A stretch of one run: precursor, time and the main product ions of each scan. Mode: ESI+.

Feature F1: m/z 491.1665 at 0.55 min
119.084 3
279.127 3
409.160 100
431.145 11
474.212 6
491.164 5

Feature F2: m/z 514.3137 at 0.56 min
83.087 1
100.113 16
119.085 6
124.990 1
135.080 1
185.008 1
259.070 1
281.143 1
415.213 12
453.153 1
454.166 3
472.170 1
512.659 1
514.315 100

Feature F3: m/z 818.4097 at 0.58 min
119.086 11
135.081 3
267.123 2
281.139 6
387.181 25
404.207 15
415.212 100
432.239 48
818.410 20

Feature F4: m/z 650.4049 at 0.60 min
105.074 4
119.087 19
133.065 2
135.080 3
203.140 4
219.175 77
234.151 3
236.169 9
281.139 4
387.183 7
397.204 4
404.202 5
415.211 87
416.208 3
432.240 46
437.185 5
438.196 3
633.197 5
650.403 100

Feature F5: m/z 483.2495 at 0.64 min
69.046 44
69.067 2
69.086 2
107.087 2
119.085 19
135.075 2
135.083 7
136.087 3
415.213 47
423.220 2
483.246 100

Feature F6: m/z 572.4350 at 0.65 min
89.065 2
133.085 6
155.140 2
158.122 3
177.113 8
191.044 2
195.125 3
221.143 4
239.147 8
239.159 2
259.065 4
283.178 5
327.202 3
327.249 9
355.280 18
355.301 5
371.226 34
383.314 75
411.345 20
415.224 2
437.190 3
438.200 10
453.153 10
453.175 7
471.159 5
512.125 3
513.180 100
514.183 3
537.403 5
555.241 5
555.418 5
572.432 61

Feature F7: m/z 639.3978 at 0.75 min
119.086 4
225.196 100
415.212 7
437.195 6
453.165 2
535.161 18
639.398 30

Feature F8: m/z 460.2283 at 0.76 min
107.087 3
119.085 93
133.064 4
135.080 21
147.066 3
147.116 2
271.187 4
281.135 10
299.218 3
309.132 6
327.261 2
415.211 59
443.206 100
460.229 9

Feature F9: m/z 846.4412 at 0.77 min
119.086 10
135.081 3
281.139 8
415.211 100
432.238 30
846.440 10

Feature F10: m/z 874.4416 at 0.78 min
119.085 15
281.142 3
387.189 3
415.210 53
432.241 10
432.257 4
443.206 100
443.256 2
446.250 2
453.171 10
459.251 3
460.173 4
460.232 46
460.264 72
874.430 3

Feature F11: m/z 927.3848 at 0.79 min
379.107 3
453.157 14
494.216 3
495.217 7
496.178 2
512.242 4
513.180 100
531.190 2
867.357 54
927.377 58

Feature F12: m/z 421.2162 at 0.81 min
119.091 4
141.089 1
153.073 15
240.989 2
243.118 1
256.970 3
256.986 2
257.003 5
287.146 24
301.002 2
338.959 2
338.977 9
339.953 3
356.976 3
421.219 100

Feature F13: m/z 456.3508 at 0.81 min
59.062 4
59.067 6
88.113 100
89.062 9
133.085 16
158.090 5
201.181 3
221.138 8
230.250 7
241.155 2
321.207 3
327.202 17
337.207 2
414.978 3
439.237 6
439.321 67
456.350 89

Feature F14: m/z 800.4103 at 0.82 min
119.086 10
135.079 2
281.139 6
313.121 11
369.183 61
386.210 27
414.236 2
415.212 100
432.239 24
800.417 15

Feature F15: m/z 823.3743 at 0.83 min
409.176 22
437.194 100
438.203 3
455.171 2
823.378 35

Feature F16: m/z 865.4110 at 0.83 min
437.193 17
451.168 3
451.209 100
453.167 6
865.411 22

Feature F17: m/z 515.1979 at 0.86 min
100.114 2
405.169 1
409.175 21
416.218 1
417.086 1
453.158 3
455.165 2
471.171 1
473.145 38
515.191 100

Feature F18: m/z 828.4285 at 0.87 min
119.085 13
247.132 2
263.128 17
397.200 100
414.227 100
415.210 18
432.238 8
828.430 19

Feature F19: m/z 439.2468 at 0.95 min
95.048 3
111.044 4
119.085 100
129.056 6
133.064 28
133.083 4
155.081 5
214.951 9
232.964 4
239.148 3
256.966 3
258.945 9
261.112 47
263.129 7
304.129 5
305.145 7
305.181 6
319.149 4
334.965 4
379.192 5
422.376 3
439.249 61

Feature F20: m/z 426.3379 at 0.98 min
88.114 4
89.060 15
119.089 9
133.064 8
133.078 4
133.086 13
177.115 9
215.199 13
218.976 8
239.147 3
283.183 34
353.097 9
354.876 2
385.230 5
409.151 8
409.316 85
426.339 100

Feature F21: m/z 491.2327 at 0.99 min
59.063 18
133.059 1
329.254 2
330.259 2
386.905 4
388.190 3
428.917 3
491.229 100

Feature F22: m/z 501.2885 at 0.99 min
59.063 78
59.070 14
69.044 12
102.128 23
103.129 4
119.084 29
133.064 4
135.077 20
343.215 14
378.936 11
419.185 100
419.209 31
441.111 75
445.149 24
484.326 25

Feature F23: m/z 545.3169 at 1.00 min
59.064 13
88.113 36
89.116 6
95.086 2
113.074 3
119.080 4
127.111 9
133.098 2
155.140 2
156.146 7
261.112 3
272.202 4
327.247 6
355.142 2
355.275 9
355.287 38
356.288 76
356.316 5
383.311 15
383.320 25
384.320 41
398.940 3
439.196 5
443.189 5
457.249 2
458.277 7
477.139 4
485.138 7
489.102 4
489.119 11
489.140 6
527.117 13
545.322 100

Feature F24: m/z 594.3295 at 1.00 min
59.062 1
88.114 11
119.083 3
180.104 4
256.966 1
281.144 1
281.159 2
443.203 2
446.013 1
451.159 1
465.182 1
467.154 8
538.268 9
577.142 2
577.239 1
577.275 21
577.304 1
594.330 100

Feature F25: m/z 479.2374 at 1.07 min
83.053 2
117.012 4
213.006 1
243.014 4
273.021 2
329.205 2
330.937 2
353.188 2
358.962 3
417.154 3
419.182 34
419.218 2
420.197 1
435.261 5
449.180 12
450.281 1
479.241 100

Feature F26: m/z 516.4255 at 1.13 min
57.073 3
127.112 7
155.142 3
327.251 63
355.283 100
499.271 3
516.423 54

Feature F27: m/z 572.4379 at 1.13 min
89.061 4
102.126 2
127.113 1
133.088 6
155.144 2
177.110 4
221.137 1
229.219 2
273.239 2
274.276 1
327.256 2
353.217 2
355.288 11
383.315 53
393.078 1
411.349 15
415.255 8
511.382 1
555.186 1
555.408 23
572.434 100

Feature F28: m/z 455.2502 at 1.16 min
59.064 84
119.084 21
133.063 3
263.138 4
410.924 2
455.250 100

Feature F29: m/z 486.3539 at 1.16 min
88.113 82
199.072 2
299.166 2
399.250 12
486.355 100

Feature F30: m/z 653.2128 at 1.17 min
59.062 13
256.962 10
472.911 2
653.208 100

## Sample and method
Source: Homo sapiens
Method: positive mode
Clinical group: retinal detachment
Material: vitreous body
Study: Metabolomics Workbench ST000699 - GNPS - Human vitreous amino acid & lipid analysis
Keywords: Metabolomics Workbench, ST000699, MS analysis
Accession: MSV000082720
